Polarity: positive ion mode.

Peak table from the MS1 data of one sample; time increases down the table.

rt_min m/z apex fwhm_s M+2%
0.03 279.093 8.4e3 18 -
0.07 274.961 4.1e3 2 -
0.08 236.999 4.7e3 6 -
0.11 257.979 7.2e3 4 -
0.15 145.000 4.3e3 12 -
0.16 220.023 6.1e3 2 -
0.18 272.936 5.6e3 2 -
0.20 272.933 5.5e3 6 -
0.23 220.023 6.9e3 5 -
0.23 195.958 4.4e3 5 -
0.25 241.979 4.0e3 3 -
0.25 232.927 6.6e3 18 -
0.26 202.013 4.5e3 3 -
0.28 295.119 9.2e3 2 -
0.28 297.116 6.0e3 3 -
0.28 259.140 4.0e3 1 -
0.29 129.137 2.2e4 2 -
0.29 305.147 5.2e3 3 -
0.29 265.143 4.6e3 2 -
0.29 112.110 1.4e4 3 -
0.29 146.163 1.0e4 2 -
0.30 215.221 8.3e3 3 -
0.30 230.889 4.6e3 11 -
0.30 187.055 2.3e4 2 15
0.30 257.975 1.9e4 2 -
0.30 126.994 7.5e3 2 -
0.30 274.965 7.5e3 3 -
0.30 341.104 5.4e3 2 -
0.30 186.034 5.4e3 2 -
0.31 151.033 2.5e4 2 16
0.31 82.012 2.2e4 2 -
0.31 239.966 1.8e4 2 -
0.31 169.045 1.6e4 1 -
0.31 198.938 1.5e4 2 -
0.31 95.058 1.3e4 2 -
0.31 146.028 1.3e4 2 -
0.31 301.038 1.2e4 1 -
0.31 225.988 9.7e3 2 -
0.31 323.091 8.1e3 2 -
0.31 262.007 7.6e3 2 -
0.31 168.564 7.1e3 2 -
0.31 168.023 6.8e3 2 -
0.31 300.076 5.7e3 1 -
0.31 73.530 5.1e3 2 -
0.31 159.558 4.7e3 2 -
0.31 239.032 4.4e3 2 -
0.31 325.160 1.1e4 1 -
0.31 299.042 4.3e3 1 -
0.32 84.079 1.1e4 1 -
0.32 185.113 4.9e3 2 -
0.32 440.871 1.7e4 1 -
0.32 389.021 1.1e4 1 -
0.32 420.973 1.0e4 1 -
0.32 424.894 8.9e3 1 -
0.32 576.847 6.6e3 1 -
0.32 220.932 5.8e3 1 -
0.32 356.908 4.9e3 2 -
0.33 158.963 2.1e4 2 -
0.33 456.845 1.5e4 1 -
0.33 514.881 1.4e4 2 -
0.33 374.974 1.1e4 1 -
0.33 472.821 1.1e4 1 -
0.33 582.869 1.0e4 1 -
0.33 524.833 9.4e3 1 -
0.33 592.823 8.0e3 1 -
0.33 510.952 8.0e3 1 -
0.33 676.783 8.0e3 1 -
0.33 540.809 7.9e3 2 -
0.33 660.812 6.7e3 1 -
0.33 608.796 6.1e3 2 -
0.33 200.039 5.9e3 1 -
0.33 388.856 5.5e3 1 -
0.33 338.842 5.2e3 1 -
0.33 189.159 5.1e3 2 -
0.33 728.798 5.0e3 1 -
0.33 361.000 4.9e3 2 -
0.33 744.774 4.9e3 1 -
0.33 124.920 2.4e4 1 -
0.33 226.952 2.3e4 2 -
0.33 358.834 2.0e4 1 -
0.33 578.775 1.9e4 1 -
0.33 818.779 1.8e4 1 -
0.33 106.949 1.7e4 2 -
0.33 428.822 1.6e4 1 -
0.33 216.014 1.5e4 2 -
0.33 632.786 1.4e4 1 -
0.33 798.716 1.4e4 1 -
0.33 934.690 1.4e4 1 -
0.33 192.909 1.4e4 1 -
0.33 464.863 1.3e4 1 -
0.33 512.784 1.3e4 1 -
0.33 292.847 1.2e4 1 -
0.33 548.826 1.2e4 1 -
0.33 231.988 1.1e4 1 -
0.33 700.775 1.1e4 1 -
0.33 616.812 1.0e4 1 -
0.33 716.754 9.6e3 1 -
0.33 648.763 9.0e3 1 -
0.33 580.775 7.0e3 1 -
0.33 244.923 6.9e3 1 -
0.33 310.912 6.8e3 1 -
0.33 752.790 5.9e3 1 -
0.33 904.742 4.5e3 1 -
0.33 205.152 4.2e3 2 -
0.33 328.886 4.2e3 1 -
0.34 387.007 8.6e3 1 -
0.34 212.849 1.7e4 1 -
0.35 196.877 2.4e4 2 -
0.35 191.039 2.3e4 1 -
0.35 280.092 1.8e4 2 -
0.35 180.902 1.7e4 2 -
0.35 203.932 1.0e4 1 -
0.35 164.928 6.9e3 1 -
0.35 229.976 4.8e3 1 -
0.35 289.160 4.6e3 2 -
0.35 185.959 2.4e4 2 -
0.35 332.960 2.3e4 1 -
0.35 348.931 2.0e4 2 -
0.35 156.074 1.6e4 1 -
0.35 151.046 1.4e4 1 -
0.35 110.069 1.3e4 2 -
0.35 304.159 1.2e4 2 -
0.35 152.030 1.1e4 1 -
0.35 419.229 1.0e4 2 -
0.35 200.043 7.7e3 1 -
0.35 162.953 7.3e3 2 -
0.35 241.032 6.2e3 2 -
0.35 137.069 5.0e3 1 -
0.35 326.012 4.1e3 1 -
0.36 298.995 2.3e4 1 -
0.36 320.975 1.3e4 2 -
0.36 290.145 1.2e4 1 -
0.36 195.001 1.2e4 2 -
0.36 290.965 1.2e4 2 -
0.36 313.029 1.1e4 2 -
0.36 380.704 9.6e3 1 -
0.36 159.074 9.0e3 1 -
0.36 467.972 8.8e3 1 -
0.36 305.000 8.6e3 2 -
0.36 329.006 8.3e3 2 -
0.36 418.231 8.2e3 1 -
0.36 346.040 6.5e3 4 -
0.36 445.993 6.0e3 2 -
0.36 291.130 5.6e3 1 -
0.36 761.399 5.6e3 2 -
0.36 453.936 5.1e3 2 -
0.36 186.078 4.9e3 1 -
0.36 441.852 4.8e3 2 -
0.36 126.019 2.4e4 1 -
0.36 219.047 1.6e4 2 -
0.36 102.052 9.9e3 1 -
0.36 284.078 6.4e3 2 -
0.36 489.116 6.3e3 1 -
0.36 334.036 6.0e3 3 -
0.36 324.056 5.9e3 4 -
0.36 192.023 5.9e3 2 -
0.36 362.012 5.4e3 3 -
0.36 306.940 5.1e3 2 -
0.36 314.988 4.6e3 2 -
0.36 414.973 4.6e3 7 -
0.36 519.272 4.4e3 3 -
0.37 80.972 5.1e3 2 -
0.37 97.027 4.1e3 2 -
0.37 170.032 1.6e4 2 -
0.37 129.063 1.5e4 2 -
0.37 154.056 7.2e3 1 -
0.37 138.053 4.4e3 2 -
0.38 471.060 1.4e4 1 -
0.38 503.009 8.4e3 2 -
0.38 115.049 6.8e3 2 -
0.38 663.095 6.7e3 2 -
0.38 509.018 5.8e3 2 -
0.38 647.116 4.8e3 2 -
0.38 524.990 4.8e3 2 -
0.38 487.033 2.4e4 2 -
0.38 276.120 1.9e4 2 -
0.38 116.069 1.7e4 2 -
0.38 308.092 1.4e4 2 -
0.38 427.306 1.1e4 1 -
0.38 641.104 6.8e3 2 -
0.38 369.252 6.1e3 3 -
0.38 102.089 4.5e3 1 -
0.38 352.063 4.5e3 3 -
0.38 563.020 4.4e3 2 -
0.38 300.052 4.3e3 2 -
0.38 198.017 4.1e3 2 -
0.38 332.095 4.0e3 2 -
0.39 348.069 1.1e4 2 -
0.39 517.266 6.7e3 2 -
0.39 233.024 6.2e3 4 -
0.39 345.213 5.6e3 1 -
0.39 472.160 5.5e3 1 -
0.39 360.226 5.1e3 2 -
0.39 386.237 4.9e3 1 -
0.39 867.244 4.6e3 1 -
0.39 803.156 4.1e3 2 -
0.39 401.145 4.0e3 2 -
0.40 299.086 1.5e4 1 -
0.40 461.273 1.4e4 1 -
0.40 315.060 1.3e4 2 -
0.40 186.108 1.2e4 2 -
0.40 314.085 1.0e4 1 -
0.40 560.082 9.4e3 1 -
0.40 273.004 9.1e3 2 -
0.40 361.182 7.5e3 3 -
0.40 247.041 7.1e3 2 -
0.40 259.091 6.9e3 2 -
0.40 434.202 6.2e3 2 -
0.40 330.059 6.2e3 2 -
0.40 327.067 5.9e3 2 -
0.40 564.257 5.7e3 2 -
0.40 272.065 5.6e3 8 -
0.40 221.032 5.5e3 3 -
0.40 550.267 5.3e3 2 -
0.40 390.236 5.0e3 1 -
0.40 112.048 4.8e3 2 -
0.40 433.211 4.8e3 2 -
0.40 456.179 4.4e3 2 -
0.40 174.147 1.3e4 2 -
0.40 353.093 8.1e3 6 -
0.40 172.131 6.1e3 2 -
0.41 204.380 2.5e4 2 -
0.41 145.048 1.7e4 2 -
0.41 275.933 5.8e3 4 -
0.41 405.212 5.1e3 2 -
0.41 161.978 8.3e3 8 -
0.41 270.952 4.3e3 6 -
0.41 405.206 4.1e3 3 -
0.42 316.994 1.6e4 8 -
0.42 179.988 4.7e3 9 -
0.42 193.929 8.4e3 9 -
0.42 172.957 4.3e3 3 -
0.43 130.525 1.0e4 8 -
0.43 172.954 4.5e3 4 -
0.43 344.033 4.1e3 3 -
0.43 204.995 7.4e3 8 -
0.43 218.151 6.7e3 11 -
0.43 229.152 4.6e3 5 -
0.43 131.928 4.2e3 9 -
0.44 200.043 5.1e3 7 -
0.45 218.983 1.1e4 5 -
0.45 139.531 9.2e3 8 -
0.46 169.035 6.6e3 6 -
0.46 223.962 4.3e3 4 -
0.46 195.967 1.9e4 9 -
0.46 560.084 5.8e3 4 -
0.46 151.036 4.5e3 4 -
0.47 249.046 5.9e3 10 -
0.47 279.092 5.6e3 3 -
0.48 236.995 4.0e3 5 -
0.50 123.039 4.7e3 7 -
0.51 214.916 9.2e3 6 -
0.51 112.004 4.6e3 7 -
0.51 151.037 4.5e3 3 -
0.51 192.030 6.7e3 3 -
0.51 156.040 5.0e3 10 -
0.52 146.026 8.5e3 3 -
0.52 141.000 2.2e4 1 -
0.52 198.939 1.8e4 1 -
0.52 77.037 1.5e4 1 -
0.52 88.021 1.2e4 1 -
0.52 231.908 1.2e4 2 -
0.52 151.033 9.4e3 3 -
0.53 174.038 2.0e4 2 -
0.53 160.132 1.6e4 2 -
0.53 190.011 8.1e3 2 -
0.53 315.051 6.7e3 2 -
0.53 159.968 6.3e3 5 -
0.53 299.081 5.3e3 2 -
0.53 188.127 4.8e3 4 -
0.53 135.028 4.5e3 2 -
0.54 348.069 1.2e4 2 -
0.54 515.145 1.1e4 2 -
0.54 212.981 1.0e4 1 -
0.54 186.111 2.0e4 2 -
0.54 128.949 1.7e4 8 -
0.54 327.062 8.9e3 3 -
0.54 596.169 6.9e3 2 -
0.54 112.050 6.6e3 2 -
0.54 361.180 6.2e3 2 -
0.54 324.056 4.2e3 4 -
0.55 124.038 1.8e4 1 -
0.55 174.148 9.9e3 2 -
0.55 110.008 2.5e4 10 -
0.55 152.001 2.4e4 2 -
0.55 170.012 2.3e4 3 -
0.55 226.961 2.2e4 3 -
0.55 201.005 2.1e4 2 -
0.55 110.974 2.1e4 2 -
0.55 309.049 1.4e4 2 -
0.55 154.033 7.1e3 2 -
0.55 158.503 6.8e3 3 -
0.55 316.986 6.6e3 3 -
0.55 173.011 5.9e3 2 -
0.55 393.002 5.9e3 2 -
0.55 139.016 5.7e3 6 -
0.55 167.508 5.6e3 3 -
0.55 183.005 5.1e3 2 -
0.55 180.543 4.2e3 2 -
0.55 146.996 4.1e3 2 -
0.56 346.996 1.9e4 2 -
0.56 297.012 1.4e4 2 -
0.56 136.023 1.4e4 2 -
0.56 252.988 1.2e4 2 -
0.56 119.017 9.5e3 1 -
0.56 315.023 6.0e3 2 -
0.56 266.023 4.6e3 2 -
0.56 174.002 4.5e3 2 -
0.56 343.019 4.4e3 2 -
0.56 377.023 4.1e3 2 -
0.56 204.380 1.4e4 2 -
0.56 145.048 1.2e4 2 -
0.56 374.205 5.8e3 2 -
0.56 144.100 4.8e3 3 -
0.56 160.017 4.6e3 2 -
0.57 302.969 9.5e3 3 -
0.57 148.042 6.4e3 3 -
0.57 247.054 4.6e3 3 -
0.57 96.043 6.0e3 2 -
0.59 324.043 6.6e3 2 -
0.59 258.943 5.9e3 5 -
0.60 409.002 1.1e4 1 -
0.60 156.018 7.0e3 2 -
0.60 120.017 6.6e3 3 -
0.60 205.019 2.1e4 3 -
0.60 237.989 2.0e4 3 -
0.60 193.002 1.9e4 3 -
0.60 272.967 1.8e4 3 -
0.60 357.035 1.6e4 2 -
0.60 374.025 1.5e4 2 -
0.60 311.030 1.1e4 2 -
0.60 117.517 9.9e3 3 -
0.60 160.027 8.8e3 2 -
0.60 236.970 8.5e3 2 -
0.60 108.512 6.9e3 3 -
0.60 94.038 4.5e3 3 -
0.61 237.986 2.1e4 3 -
0.61 295.064 9.6e3 3 -
0.61 239.006 6.9e3 3 -
0.61 87.999 4.3e3 3 -
0.61 239.009 5.9e3 3 -
0.63 218.148 5.4e3 4 -
0.64 218.980 4.5e3 3 -
0.64 229.152 1.1e4 3 -
0.65 218.151 5.9e3 7 -
0.65 313.064 5.7e3 4 -
0.65 261.054 5.2e3 4 -
0.66 329.030 4.2e3 4 -
0.66 181.059 4.0e3 3 -
0.66 282.119 7.9e3 3 -
0.66 405.206 7.4e3 3 -
0.66 261.057 5.0e3 8 -
0.67 158.154 1.9e4 3 -
0.67 236.992 1.5e4 2 -
0.68 158.151 1.8e4 4 -
0.68 348.068 9.8e3 3 -
0.68 136.013 9.0e3 3 -
0.68 232.010 8.8e3 3 -
0.68 273.038 8.0e3 3 -
0.68 227.032 6.3e3 3 -
0.68 209.023 5.2e3 2 -
0.68 241.153 1.1e4 4 -
0.68 167.995 6.4e3 3 -
0.68 84.043 4.9e3 3 -
0.68 229.973 4.2e3 3 -
0.69 248.149 5.0e3 5 -
0.69 282.631 4.3e3 2 -
0.74 128.950 1.8e4 321 -
0.74 202.436 7.0e3 3 -
0.74 154.989 5.9e3 24 -
0.74 102.090 4.1e3 4 -
0.74 182.984 4.0e3 13 -
0.75 255.945 6.5e3 4 -
0.76 257.975 4.9e3 4 -
0.77 279.089 6.4e3 2 -
0.78 152.056 1.1e4 8 -
0.78 218.977 4.9e3 10 -
0.79 380.989 5.0e3 2 -
0.79 196.986 4.7e3 5 -
0.79 346.019 8.4e3 4 -
0.79 218.148 6.5e3 5 -
0.79 255.942 5.8e3 5 -
0.79 180.539 4.2e3 4 -
0.80 171.534 1.8e4 5 -
0.80 313.049 1.1e4 4 -
0.81 113.034 2.3e4 5 -
0.81 162.527 1.2e4 6 -
0.81 347.039 6.8e3 5 -
0.81 192.007 6.3e3 5 -
0.81 380.995 4.8e3 3 -
0.81 203.005 1.4e4 3 -
0.81 279.089 6.1e3 2 -
0.81 210.017 5.1e3 5 -
0.81 257.972 4.2e3 4 -
0.82 181.025 6.7e3 4 -
0.82 269.160 5.3e3 2 -
0.82 412.981 4.4e3 6 -
0.82 261.057 1.8e4 6 -
0.82 283.024 6.8e3 4 -
0.83 204.121 7.3e3 8 -
